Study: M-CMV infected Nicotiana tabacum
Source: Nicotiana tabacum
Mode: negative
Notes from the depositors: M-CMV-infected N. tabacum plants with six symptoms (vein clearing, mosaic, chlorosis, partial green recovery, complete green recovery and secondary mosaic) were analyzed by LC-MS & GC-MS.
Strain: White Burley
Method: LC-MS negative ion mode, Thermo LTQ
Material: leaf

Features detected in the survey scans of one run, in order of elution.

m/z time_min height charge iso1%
450.9 4.45 7.7e2 - -
569.1 4.46 2.7e3 1 40
411.3 4.46 1.3e3 - -
942.9 4.46 9.3e2 - -
592.5 4.46 9.2e2 - -
593.4 4.46 9.0e2 - -
559.4 4.46 8.3e2 - -
315.1 4.46 8.0e2 - -
465.3 4.47 2.3e3 - -
568.5 4.47 2.0e3 - -
335.3 4.47 1.9e3 - -
390.3 4.47 1.5e3 - -
619.2 4.47 1.3e3 - -
661.6 4.47 1.1e3 - -
721.4 4.47 1.0e3 - -
389.2 4.47 8.3e2 - -
375.2 4.47 8.2e2 - -
502.4 4.47 7.8e2 - -
445.0 4.47 7.7e2 - -
705.4 4.47 7.3e2 - -
362.3 4.47 3.8e3 1 32
305.2 4.47 3.4e3 - -
317.5 4.47 3.0e3 - -
413.1 4.47 3.0e3 - -
725.5 4.47 1.9e3 - -
475.4 4.47 1.2e3 - -
286.4 4.47 9.9e2 - -
392.3 4.47 8.5e2 - -
664.5 4.47 7.8e2 - -
301.2 4.48 1.3e3 - -
601.8 4.48 7.7e2 - -
106.3 4.49 4.4e3 - -
447.3 4.49 1.6e3 1 48
524.8 4.49 1.0e3 - -
792.4 4.49 8.9e2 - -
640.7 4.49 7.3e2 - -
498.8 4.49 7.2e2 - -
708.4 4.50 1.2e3 1 61
493.4 4.50 1.0e3 1 49
418.7 4.50 9.2e2 - -
96.1 4.50 8.6e2 - -
388.7 4.50 7.5e2 - -
156.2 4.51 2.4e3 - -
287.3 4.51 2.1e3 - -
275.1 4.51 1.3e3 - -
801.4 4.51 1.3e3 - -
421.3 4.51 1.1e3 - -
248.1 4.51 1.0e3 - -
497.3 4.51 8.9e2 - -
303.3 4.51 8.4e2 - -
238.4 4.51 8.2e2 - -
886.5 4.51 8.0e2 - -
407.3 4.51 7.5e2 - -
573.5 4.51 7.3e2 - -
328.3 4.52 1.4e3 - -
713.0 4.52 1.1e3 - -
439.2 4.52 8.5e2 - -
500.5 4.52 8.2e2 - -
465.3 4.53 2.7e3 - -
621.4 4.53 2.1e3 1 55
478.4 4.53 1.5e3 - -
726.5 4.53 9.0e2 - -
547.1 4.53 8.9e2 - -
540.3 4.53 8.7e2 - -
643.5 4.53 8.2e2 - -
789.1 4.53 7.5e2 - -
455.4 4.53 7.4e2 - -
653.2 4.54 2.3e3 - -
252.1 4.54 1.4e3 - -
373.8 4.54 1.0e3 - -
324.6 4.54 7.9e2 - -
473.1 4.55 2.6e3 - -
285.2 4.55 1.6e3 - -
474.1 4.55 1.4e3 - -
373.2 4.55 1.3e3 - -
606.6 4.55 9.1e2 - -
724.3 4.55 8.0e2 - -
232.1 4.55 7.7e2 - -
472.1 4.55 7.4e2 - -
309.3 4.55 5.9e3 - -
321.3 4.55 3.4e3 - -
319.4 4.55 3.0e3 1 28
403.1 4.55 1.3e3 - -
458.5 4.55 1.1e3 - -
640.8 4.55 1.0e3 - -
405.1 4.55 9.4e2 - -
314.2 4.55 9.1e2 - -
483.2 4.55 9.1e2 - -
460.5 4.55 7.9e2 - -
543.5 4.55 7.9e2 - -
520.5 4.55 7.7e2 - -
615.1 4.55 7.6e2 - -
744.3 4.55 7.4e2 1 72
834.7 4.55 7.3e2 - -
307.3 4.56 5.8e3 - -
310.3 4.56 2.6e3 - -
263.2 4.56 2.0e3 - -
328.6 4.56 2.0e3 - -
264.3 4.56 1.1e3 - -
484.9 4.56 8.9e2 - -
